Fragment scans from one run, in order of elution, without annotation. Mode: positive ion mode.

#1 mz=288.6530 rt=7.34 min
picco 81.0739 int. 198
picco 86.1004 int. 100
picco 104.1084 int. 124
picco 123.1193 int. 80
picco 125.0020 int. 362
picco 146.9783 int. 111
picco 152.9996 int. 111
picco 162.9478 int. 160
picco 167.0279 int. 87
picco 170.9133 int. 111
picco 172.9517 int. 84
picco 181.0212 int. 111
picco 184.0731 int. 515
picco 188.9246 int. 78
picco 196.9262 int. 82
picco 210.9694 int. 89
picco 214.9382 int. 262
picco 215.9412 int. 111
picco 237.9952 int. 146
picco 240.1010 int. 999
picco 240.9680 int. 82
picco 241.1062 int. 158
picco 252.9521 int. 131
picco 252.9803 int. 115
picco 256.0016 int. 302
picco 258.0374 int. 93
picco 270.9666 int. 131
picco 274.0142 int. 102

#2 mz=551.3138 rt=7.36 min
picco 86.1002 int. 27
picco 104.1089 int. 303
picco 162.9471 int. 25
picco 163.0174 int. 25
picco 180.9617 int. 24
picco 181.0276 int. 29
picco 184.0740 int. 198
picco 198.9686 int. 51
picco 212.0512 int. 29
picco 240.0998 int. 93
picco 337.2088 int. 25
picco 337.2733 int. 63
picco 343.1934 int. 48
picco 363.2839 int. 38
picco 473.1975 int. 63
picco 479.1902 int. 40
picco 495.1621 int. 27
picco 497.2015 int. 52
picco 502.2656 int. 24
picco 502.3325 int. 55
picco 521.7772 int. 37
picco 526.3292 int. 57
picco 542.3104 int. 28
picco 544.3393 int. 27
picco 548.2751 int. 41
picco 548.3136 int. 35
picco 548.3500 int. 66
picco 551.3140 int. 999

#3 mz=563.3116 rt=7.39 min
picco 86.0984 int. 95
picco 104.1086 int. 447
picco 125.0008 int. 82
picco 146.9820 int. 119
picco 184.0735 int. 999
picco 361.2744 int. 72
picco 383.2526 int. 29
picco 497.1974 int. 23
picco 507.2490 int. 453
picco 508.2541 int. 86
picco 550.3309 int. 39
picco 563.3146 int. 313

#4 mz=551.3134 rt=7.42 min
picco 81.0710 int. 42
picco 86.1007 int. 39
picco 104.1087 int. 289
picco 162.9507 int. 42
picco 181.0303 int. 53
picco 184.0723 int. 321
picco 210.9697 int. 36
picco 240.0954 int. 67
picco 337.1984 int. 58
picco 337.2808 int. 37
picco 343.1905 int. 42
picco 344.1946 int. 34
picco 363.2899 int. 512
picco 364.2946 int. 188
picco 371.1779 int. 36
picco 455.1853 int. 45
picco 473.2040 int. 72
picco 495.1469 int. 57
picco 497.2035 int. 63
picco 502.3329 int. 75
picco 522.2903 int. 47
picco 526.3358 int. 43
picco 542.3156 int. 39
picco 544.3378 int. 55
picco 548.2719 int. 67
picco 548.3389 int. 54
picco 548.3764 int. 48
picco 551.3151 int. 999

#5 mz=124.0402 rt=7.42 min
picco 102.9729 int. 65
picco 124.0416 int. 999

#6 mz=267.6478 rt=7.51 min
picco 85.1072 int. 148
picco 88.0390 int. 172
picco 99.9915 int. 328
picco 118.9211 int. 250
picco 125.0020 int. 648
picco 126.0033 int. 219
picco 136.9348 int. 180
picco 142.0938 int. 203
picco 154.9433 int. 187
picco 167.0393 int. 172
picco 172.9501 int. 258
picco 181.0294 int. 203
picco 184.0743 int. 999
picco 192.9586 int. 219
picco 198.9662 int. 226
picco 210.9704 int. 375
picco 216.1163 int. 195
picco 228.9837 int. 234
picco 232.9771 int. 156
picco 240.1030 int. 812
picco 241.1090 int. 226
picco 246.9809 int. 250

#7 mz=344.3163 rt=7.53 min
picco 83.0880 int. 48
picco 88.0791 int. 121
picco 90.0541 int. 23
picco 95.0882 int. 44
picco 109.1011 int. 36
picco 124.1204 int. 21
picco 184.0752 int. 33
picco 205.1469 int. 27
picco 211.2033 int. 24
picco 221.1434 int. 21
picco 252.2682 int. 74
picco 254.2927 int. 24
picco 264.2738 int. 74
picco 268.2209 int. 30
picco 270.2818 int. 65
picco 280.3074 int. 24
picco 282.2782 int. 368
picco 283.2841 int. 75
picco 300.2416 int. 23
picco 300.2898 int. 449
picco 301.1140 int. 24
picco 301.2943 int. 102
picco 307.9910 int. 21
picco 308.3000 int. 38
picco 326.0947 int. 22
picco 326.3073 int. 30
picco 335.6801 int. 24
picco 344.3148 int. 999

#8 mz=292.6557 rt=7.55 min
picco 86.0981 int. 189
picco 93.0723 int. 114
picco 95.0866 int. 98
picco 104.1083 int. 211
picco 105.1119 int. 84
picco 118.9237 int. 273
picco 125.0009 int. 353
picco 136.9341 int. 74
picco 139.0339 int. 114
picco 162.9505 int. 92
picco 166.0557 int. 74
picco 172.9494 int. 90
picco 180.9585 int. 217
picco 181.0252 int. 98
picco 184.0766 int. 409
picco 185.0791 int. 155
picco 188.9227 int. 84
picco 190.9621 int. 104
picco 198.9669 int. 197
picco 207.0718 int. 82
picco 210.9700 int. 78
picco 216.9715 int. 108
picco 240.1001 int. 999
picco 241.1051 int. 136
picco 258.0453 int. 175
picco 263.1251 int. 116
picco 270.0421 int. 86
picco 284.1510 int. 160

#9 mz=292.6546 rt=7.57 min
picco 86.0994 int. 226
picco 104.1063 int. 205
picco 111.0978 int. 81
picco 118.9165 int. 97
picco 124.9999 int. 327
picco 136.9328 int. 154
picco 149.0139 int. 134
picco 154.9433 int. 200
picco 166.0651 int. 117
picco 172.9484 int. 184
picco 180.9509 int. 122
picco 181.0254 int. 157
picco 184.0443 int. 78
picco 184.0770 int. 458
picco 184.9536 int. 106
picco 198.9711 int. 177
picco 206.0888 int. 76
picco 213.9592 int. 85
picco 216.9896 int. 83
picco 240.0998 int. 999
picco 243.0930 int. 74
picco 246.9908 int. 150
picco 272.0168 int. 71
picco 275.1242 int. 90
picco 275.2126 int. 78

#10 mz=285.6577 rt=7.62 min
picco 86.0950 int. 108
picco 94.0743 int. 108
picco 95.0880 int. 149
picco 104.1109 int. 451
picco 112.9953 int. 285
picco 125.0011 int. 302
picco 131.0008 int. 180
picco 134.0208 int. 97
picco 136.9225 int. 152
picco 139.0385 int. 80
picco 162.9426 int. 136
picco 164.1806 int. 91
picco 165.8214 int. 155
picco 167.0489 int. 244
picco 184.0740 int. 614
picco 185.0769 int. 116
picco 240.0914 int. 116
picco 244.0342 int. 80
picco 254.9940 int. 232
picco 256.1321 int. 102
picco 267.8021 int. 141
picco 267.8388 int. 89
picco 268.1522 int. 191
picco 270.3003 int. 108
picco 276.7569 int. 127
picco 276.8835 int. 244
picco 277.1543 int. 999
picco 280.8643 int. 111

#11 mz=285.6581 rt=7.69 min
picco 85.1061 int. 161
picco 86.0980 int. 607
picco 104.1078 int. 908
picco 136.9344 int. 730
picco 149.0131 int. 215
picco 149.1783 int. 177
picco 154.9413 int. 290
picco 163.9572 int. 166
picco 164.0225 int. 172
picco 167.0459 int. 349
picco 180.9617 int. 156
picco 184.0730 int. 999
picco 185.0722 int. 215
picco 198.9671 int. 311
picco 210.9639 int. 210
picco 216.9783 int. 580
picco 224.1128 int. 210
picco 228.9789 int. 714
picco 240.1025 int. 403
picco 254.1413 int. 188
picco 254.9933 int. 370
picco 267.8704 int. 172
picco 268.1517 int. 435
picco 273.0059 int. 440
picco 277.1549 int. 881
picco 277.7672 int. 150
picco 279.8764 int. 150
picco 280.8642 int. 279

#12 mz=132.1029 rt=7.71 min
picco 86.0985 int. 767
picco 87.1012 int. 126
picco 99.0085 int. 50
picco 132.1033 int. 999

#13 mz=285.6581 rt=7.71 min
picco 104.1076 int. 424
picco 112.9917 int. 361
picco 113.0611 int. 152
picco 131.0055 int. 314
picco 136.9330 int. 356
picco 139.0091 int. 167
picco 154.9347 int. 146
picco 162.0474 int. 173
picco 180.9621 int. 450
picco 184.0733 int. 999
picco 192.9588 int. 241
picco 196.9304 int. 162
picco 198.9689 int. 272
picco 216.9831 int. 209
picco 228.9623 int. 241
picco 240.1005 int. 439
picco 251.1332 int. 183
picco 255.0000 int. 188
picco 267.7045 int. 146
picco 268.1496 int. 596
picco 274.0054 int. 157
picco 275.1613 int. 183
picco 276.8561 int. 507
picco 277.1558 int. 989
picco 281.0280 int. 225

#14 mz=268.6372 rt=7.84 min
picco 95.0908 int. 949
picco 98.1093 int. 699
picco 104.1081 int. 549
picco 112.9935 int. 575
picco 118.9206 int. 699
picco 121.1040 int. 475
picco 124.9995 int. 575
picco 127.1122 int. 974
picco 130.0909 int. 699
picco 148.0691 int. 649
picco 149.0105 int. 500
picco 150.0165 int. 524
picco 170.9168 int. 974
picco 172.9494 int. 674
picco 184.0687 int. 599
picco 192.9608 int. 724
picco 210.9744 int. 475
picco 213.9583 int. 849
picco 216.9785 int. 575
picco 221.2047 int. 799
picco 226.9576 int. 624
picco 240.0974 int. 999
picco 259.1190 int. 699

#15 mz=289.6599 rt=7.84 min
picco 95.0878 int. 205
picco 104.1100 int. 383
picco 109.1045 int. 234
picco 123.1212 int. 220
picco 139.0341 int. 361
picco 178.9420 int. 191
picco 181.0245 int. 369
picco 184.0768 int. 539
picco 196.9344 int. 376
picco 214.9393 int. 999
picco 225.1160 int. 283
picco 226.9367 int. 213
picco 227.2188 int. 191
picco 228.9803 int. 227
picco 240.1013 int. 489
picco 246.9480 int. 184
picco 248.2455 int. 248
picco 256.0067 int. 347
picco 258.0536 int. 248
picco 260.8872 int. 191
picco 267.8967 int. 191
picco 272.0161 int. 248
picco 274.0202 int. 475
picco 276.7060 int. 248
picco 277.1102 int. 205
picco 277.1556 int. 559
picco 281.1541 int. 305

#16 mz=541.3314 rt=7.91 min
picco 86.0984 int. 78
picco 104.1084 int. 453
picco 105.1133 int. 29
picco 146.9828 int. 174
picco 184.0753 int. 117
picco 339.2895 int. 190
picco 340.2904 int. 58
picco 475.2180 int. 61
picco 485.2637 int. 999
picco 486.2679 int. 192
picco 487.2714 int. 32
picco 504.3458 int. 69
picco 522.3511 int. 27
picco 539.3137 int. 26
picco 541.3319 int. 402

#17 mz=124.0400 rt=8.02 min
picco 84.0658 int. 50
picco 124.0419 int. 999

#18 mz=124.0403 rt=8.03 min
picco 80.0514 int. 33
picco 90.9492 int. 39
picco 124.0406 int. 999

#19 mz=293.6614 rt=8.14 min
picco 81.0745 int. 333
picco 85.1033 int. 347
picco 93.0702 int. 333
picco 95.0858 int. 721
picco 104.1090 int. 458
picco 126.0353 int. 416
picco 131.0066 int. 319
picco 136.9310 int. 500
picco 163.1470 int. 708
picco 167.0233 int. 583
picco 171.1049 int. 666
picco 180.9560 int. 361
picco 184.0512 int. 347
picco 189.1248 int. 389
picco 193.1214 int. 416
picco 210.9715 int. 375
picco 216.9816 int. 389
picco 226.1236 int. 430
picco 250.1189 int. 361
picco 250.2302 int. 416
picco 259.2112 int. 819
picco 266.1484 int. 833
picco 275.0522 int. 583
picco 277.2161 int. 999
picco 277.2426 int. 458
picco 278.2217 int. 430
picco 284.1596 int. 333
picco 285.1690 int. 375

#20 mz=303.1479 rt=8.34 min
picco 88.0415 int. 999
picco 95.0953 int. 162
picco 97.0688 int. 133
picco 106.0486 int. 141
picco 118.9193 int. 203
picco 131.0007 int. 141
picco 136.9318 int. 899
picco 154.9425 int. 634
picco 159.9496 int. 145
picco 172.9522 int. 974
picco 180.9618 int. 137
picco 190.9687 int. 282
picco 192.9628 int. 145
picco 195.9675 int. 112
picco 210.9677 int. 489
picco 228.9791 int. 270
picco 230.9823 int. 145
picco 240.1006 int. 166
picco 246.9914 int. 531
picco 247.9858 int. 178
picco 249.1456 int. 120
picco 251.9777 int. 166
picco 282.1468 int. 108
picco 283.1236 int. 207
picco 286.0032 int. 170
picco 291.1673 int. 158
picco 292.1408 int. 357
picco 301.1454 int. 357

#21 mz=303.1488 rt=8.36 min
picco 88.0415 int. 999
picco 99.1152 int. 111
picco 106.0524 int. 249
picco 118.9225 int. 149
picco 136.9323 int. 641
picco 154.9437 int. 659
picco 172.9520 int. 747
picco 184.0726 int. 328
picco 190.9624 int. 407
picco 192.9582 int. 249
picco 210.9692 int. 249
picco 213.9872 int. 144
picco 227.0963 int. 94
picco 228.9790 int. 293
picco 240.1000 int. 346
picco 246.9899 int. 264
picco 261.7455 int. 149
picco 267.9916 int. 126
picco 279.9931 int. 144
picco 282.8442 int. 167
picco 283.8586 int. 103
picco 290.8577 int. 103
picco 290.8852 int. 126
picco 291.1745 int. 258
picco 291.3427 int. 111
picco 292.1428 int. 867
picco 300.0352 int. 105
picco 301.1577 int. 149

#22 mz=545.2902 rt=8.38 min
picco 88.0416 int. 264
picco 106.0514 int. 486
picco 136.9316 int. 144
picco 146.9819 int. 139
picco 154.9438 int. 117
picco 184.0739 int. 482
picco 192.9589 int. 109
picco 195.0051 int. 134
picco 207.9990 int. 140
picco 210.9662 int. 93
picco 267.2661 int. 85
picco 285.2800 int. 89
picco 341.3043 int. 999
picco 342.3089 int. 354
picco 443.2524 int. 140
picco 461.2626 int. 578
picco 462.2678 int. 110
picco 477.2277 int. 372
picco 478.2350 int. 77
picco 487.2824 int. 225
picco 492.7684 int. 124
picco 493.2704 int. 81
picco 495.2397 int. 247
picco 496.2412 int. 114
picco 501.7737 int. 139
picco 526.3187 int. 166
picco 534.2500 int. 98
picco 545.2896 int. 579

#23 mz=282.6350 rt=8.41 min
picco 83.0885 int. 357
picco 88.0427 int. 435
picco 95.0868 int. 140
picco 106.0490 int. 145
picco 112.0869 int. 155
picco 118.9241 int. 414
picco 130.0585 int. 171
picco 134.1066 int. 150
picco 136.9317 int. 921
picco 154.9446 int. 999
picco 158.9366 int. 135
picco 161.9618 int. 191
picco 162.9494 int. 212
picco 172.9513 int. 487
picco 185.1660 int. 212
picco 190.9635 int. 342
picco 192.9587 int. 238
picco 210.9713 int. 280
picco 213.0074 int. 176
picco 213.9952 int. 140
picco 223.2134 int. 129
picco 228.9769 int. 357
picco 235.0063 int. 191
picco 240.1017 int. 181
picco 241.9745 int. 135
picco 246.9842 int. 155
picco 270.1430 int. 280
picco 278.1385 int. 135

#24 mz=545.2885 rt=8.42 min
picco 104.1066 int. 215
picco 106.0544 int. 124
picco 146.9832 int. 649
picco 173.0241 int. 195
picco 184.0743 int. 833
picco 186.0809 int. 119
picco 189.9893 int. 206
picco 207.9987 int. 144
picco 210.9684 int. 195
picco 246.9971 int. 141
picco 267.2631 int. 113
picco 341.3041 int. 999
picco 364.9683 int. 124
picco 369.2418 int. 113
picco 373.3030 int. 124
picco 421.2737 int. 138
picco 459.2239 int. 138
picco 461.2654 int. 547
picco 462.2665 int. 172
picco 477.2220 int. 198
picco 482.3320 int. 124
picco 487.2773 int. 804
picco 488.2938 int. 116
picco 493.2682 int. 135
picco 501.1760 int. 127
picco 526.3142 int. 200
picco 542.3391 int. 133
picco 545.2905 int. 612

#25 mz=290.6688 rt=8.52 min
picco 85.1003 int. 842
picco 97.9957 int. 529
picco 104.1106 int. 548
picco 109.1027 int. 529
picco 112.9900 int. 509
picco 129.9625 int. 450
picco 137.1299 int. 353
picco 154.9400 int. 490
picco 167.0439 int. 607
picco 180.9580 int. 411
picco 184.0737 int. 999
picco 185.9470 int. 411
picco 188.9975 int. 490
picco 213.9568 int. 372
picco 214.9445 int. 529
picco 227.9332 int. 294
picco 228.9809 int. 607
picco 230.9803 int. 509
picco 240.1008 int. 470
picco 249.1746 int. 450
picco 252.1206 int. 646
picco 256.0077 int. 764
picco 274.0217 int. 783

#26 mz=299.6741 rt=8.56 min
picco 118.9193 int. 267
picco 124.8963 int. 99
picco 136.9329 int. 351
picco 154.9414 int. 259
picco 158.0417 int. 102
picco 172.9525 int. 148
picco 180.9592 int. 177
picco 184.0762 int. 293
picco 185.1621 int. 99
picco 190.9618 int. 183
picco 192.9543 int. 171
picco 198.9629 int. 107
picco 210.9684 int. 163
picco 217.9568 int. 93
picco 228.9821 int. 349
picco 243.1660 int. 93
picco 244.0264 int. 102
picco 246.9860 int. 157
picco 258.2833 int. 96
picco 261.1327 int. 160
picco 279.1542 int. 154
picco 280.2400 int. 171
picco 282.1640 int. 259
picco 288.1545 int. 116
picco 290.8588 int. 96
picco 291.1706 int. 491
picco 299.6740 int. 999

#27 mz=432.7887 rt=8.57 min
picco 104.1097 int. 50
picco 121.1008 int. 38
picco 149.0125 int. 28
picco 154.9384 int. 52
picco 166.0568 int. 71
picco 167.0452 int. 38
picco 172.9505 int. 32
picco 184.0739 int. 134
picco 185.0763 int. 26
picco 198.9668 int. 28
picco 210.9713 int. 30
picco 211.2068 int. 32
picco 240.1003 int. 26
picco 285.1757 int. 33
picco 291.1721 int. 99
picco 296.0562 int. 36
picco 299.6739 int. 42
picco 300.1718 int. 24
picco 303.1931 int. 28
picco 341.2391 int. 47
picco 341.2995 int. 24
picco 354.1265 int. 26
picco 359.2389 int. 33
picco 366.2981 int. 64
picco 367.3017 int. 51
picco 430.2922 int. 77
picco 430.7948 int. 38
picco 432.7855 int. 999

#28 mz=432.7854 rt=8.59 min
picco 104.1101 int. 96
picco 137.1452 int. 56
picco 154.9381 int. 38
picco 163.0170 int. 53
picco 166.0513 int. 91
picco 172.9561 int. 75
picco 176.0516 int. 38
picco 184.0720 int. 385
picco 186.0494 int. 45
picco 203.9268 int. 41
picco 206.8189 int. 42
picco 216.9795 int. 49
picco 234.2377 int. 58
picco 240.0950 int. 46
picco 281.8804 int. 54
picco 282.1621 int. 73
picco 291.1719 int. 104
picco 299.6754 int. 58
picco 302.8904 int. 37
picco 303.1793 int. 58
picco 321.1910 int. 52
picco 339.2162 int. 44
picco 341.2342 int. 59
picco 343.2375 int. 36
picco 366.2938 int. 173
picco 375.2481 int. 60
picco 430.3109 int. 78
picco 432.7870 int. 999

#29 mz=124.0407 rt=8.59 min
picco 84.0459 int. 80
picco 113.9650 int. 80
picco 124.0394 int. 999

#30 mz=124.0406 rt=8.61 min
picco 84.9645 int. 60
picco 124.0395 int. 999

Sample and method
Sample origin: Mus musculus
Instrument: maXis
Study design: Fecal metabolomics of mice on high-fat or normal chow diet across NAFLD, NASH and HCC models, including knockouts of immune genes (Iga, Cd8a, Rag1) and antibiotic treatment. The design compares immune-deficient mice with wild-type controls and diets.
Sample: health: SI, NASH, obese, CD8KO; method: reverse phase C18, ESI positive, maXis Impact HD; time: 11 months; treatment: high-fat diet; genotype: Cd8a knockout; antibiotics: none; extract: ethanol-water (9:1); material: feces; strain: C57Bl/6
Project: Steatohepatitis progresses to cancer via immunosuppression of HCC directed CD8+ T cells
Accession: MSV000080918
